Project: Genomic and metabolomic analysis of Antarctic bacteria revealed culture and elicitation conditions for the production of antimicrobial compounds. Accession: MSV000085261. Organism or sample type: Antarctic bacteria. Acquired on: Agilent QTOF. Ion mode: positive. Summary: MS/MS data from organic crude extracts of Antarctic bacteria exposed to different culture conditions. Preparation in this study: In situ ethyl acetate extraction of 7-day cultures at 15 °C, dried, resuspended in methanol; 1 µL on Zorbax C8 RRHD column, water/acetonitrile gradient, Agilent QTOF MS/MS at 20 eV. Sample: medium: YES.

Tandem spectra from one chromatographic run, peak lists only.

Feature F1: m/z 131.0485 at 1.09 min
* 50.0093[57]
* 51.0166[100]
* 52.0194[9]
* 62.0073[9]
* 63.0157[7]
* 74.0074[16]
* 75.0073[3]
* 77.0322[3]
* 86.0038[2]

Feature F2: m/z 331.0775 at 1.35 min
* 60.9561[69]
* 72.9361[23]
* 77.0370[87]
* 103.0520[70]
* 105.0296[20]
* 115.0477[100]
* 168.0867[66]
* 213.1016[75]
* 251.0605[64]
* 266.0757[31]

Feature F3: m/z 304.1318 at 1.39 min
* 65.0305[75]
* 77.0281[35]
* 91.0427[50]
* 92.0377[18]
* 115.0393[100]
* 128.0487[19]
* 140.0303[18]
* 141.0518[52]
* 167.0501[39]
* 241.0532[28]

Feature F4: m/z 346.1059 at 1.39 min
* 77.0289[25]
* 130.0459[35]
* 202.0523[61]
* 214.0461[23]
* 228.0515[71]
* 229.0571[23]
* 240.0517[94]
* 241.0570[100]
* 256.0427[46]
* 257.0482[25]

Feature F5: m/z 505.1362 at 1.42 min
* 105.0335[96]
* 128.0598[100]
* 130.0248[74]
* 257.1046[57]
* 293.1042[58]
* 340.1185[53]
* 397.1264[56]
* 399.1029[66]
* 400.1102[85]
* 415.1370[87]

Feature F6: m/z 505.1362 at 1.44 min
* 77.0377[100]
* 133.0230[64]
* 266.0930[64]
* 268.1030[68]
* 294.0863[70]
* 312.0954[100]
* 339.0792[84]
* 383.1175[67]
* 415.1366[94]
* 424.1125[69]

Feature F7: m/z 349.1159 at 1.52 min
* 55.0487[23]
* 77.0293[100]
* 92.0398[26]
* 103.0433[23]
* 115.0407[23]
* 120.0298[37]
* 128.0361[41]
* 129.0357[29]
* 130.0500[37]
* 190.0391[22]

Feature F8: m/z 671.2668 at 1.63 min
* 480.2108[23]
* 481.2172[36]
* 539.2202[100]
* 540.2267[65]
* 541.2307[29]
* 553.2366[38]
* 597.2280[59]
* 598.2404[24]
* 611.2452[25]
* 612.2466[31]

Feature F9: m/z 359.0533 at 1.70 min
* 77.0383[29]
* 101.0365[12]
* 105.0332[12]
* 115.0546[11]
* 127.0520[15]
* 200.0592[100]
* 201.0661[39]
* 202.0732[25]
* 229.0632[19]
* 230.0661[12]

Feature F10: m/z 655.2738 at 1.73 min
* 464.1808[72]
* 465.1817[21]
* 478.1970[34]
* 479.1942[20]
* 522.1797[19]
* 523.1930[80]
* 524.1943[23]
* 537.2041[100]
* 538.2061[38]
* 596.2075[35]

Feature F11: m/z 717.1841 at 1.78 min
* 526.0733[69]
* 528.0693[68]
* 540.0764[31]
* 585.0768[100]
* 586.0773[55]
* 587.0811[53]
* 588.0760[32]
* 599.0864[29]
* 600.0786[40]
* 601.0824[28]

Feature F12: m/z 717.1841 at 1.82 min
* 526.1337[54]
* 527.1304[40]
* 528.1292[42]
* 539.1338[27]
* 585.1366[100]
* 586.1400[48]
* 587.1381[93]
* 598.1469[42]
* 599.1475[39]
* 600.1432[45]

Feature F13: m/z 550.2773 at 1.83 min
* 79.0529[68]
* 95.0116[63]
* 95.0593[78]
* 118.0625[100]
* 124.0733[56]
* 140.0726[74]
* 144.0757[82]
* 160.0766[63]
* 288.0828[80]
* 313.0558[79]

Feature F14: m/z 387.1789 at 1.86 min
* 65.0316[3]
* 77.0296[39]
* 78.0333[5]
* 79.0443[19]
* 80.0478[4]
* 91.0428[8]
* 92.0470[2]
* 103.0411[14]
* 105.0565[100]
* 106.0593[11]

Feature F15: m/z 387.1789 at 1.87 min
* 77.0298[44]
* 79.0459[40]
* 91.0442[6]
* 103.0423[14]
* 104.0451[6]
* 105.0581[100]
* 106.0609[9]
* 126.0199[2]
* 128.0462[2]
* 142.0584[3]

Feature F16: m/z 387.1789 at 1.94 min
* 51.0176[4]
* 55.0466[3]
* 77.0303[60]
* 78.0329[7]
* 79.0450[42]
* 91.0437[11]
* 103.0419[14]
* 104.0463[3]
* 105.0580[100]
* 106.0614[5]

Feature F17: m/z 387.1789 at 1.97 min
* 51.0183[4]
* 77.0300[49]
* 78.0330[2]
* 79.0454[46]
* 80.0493[3]
* 91.0434[7]
* 103.0420[17]
* 105.0572[100]
* 106.0616[8]
* 141.0515[3]

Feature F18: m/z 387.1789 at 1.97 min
* 53.0313[5]
* 55.0106[7]
* 65.0302[6]
* 77.0302[58]
* 79.0449[46]
* 91.0428[17]
* 103.0420[28]
* 104.0467[7]
* 105.0579[100]
* 106.0594[10]

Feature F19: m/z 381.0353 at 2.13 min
* 67.0565[35]
* 77.0359[61]
* 91.0367[52]
* 91.0529[28]
* 103.0511[68]
* 105.0689[100]
* 117.0528[31]
* 192.0630[46]
* 197.0849[43]
* 202.0650[30]

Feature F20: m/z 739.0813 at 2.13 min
* 95.0604[100]
* 97.0989[92]
* 117.0715[61]
* 133.0246[86]
* 149.1011[63]
* 159.0391[57]
* 203.0735[73]
* 232.0664[69]
* 366.0367[85]
* 487.1685[87]

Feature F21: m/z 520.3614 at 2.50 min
* 57.0789[36]
* 70.0755[38]
* 77.0520[12]
* 88.0895[27]
* 102.1071[13]
* 103.0708[30]
* 131.0697[47]
* 159.0690[100]
* 160.0718[13]
* 251.0856[14]

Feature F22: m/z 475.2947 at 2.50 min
* 57.0795[100]
* 77.0516[42]
* 91.0703[16]
* 95.0642[9]
* 131.0700[11]
* 152.0846[9]
* 153.0966[13]
* 175.0420[9]
* 215.0609[8]
* 251.0876[9]
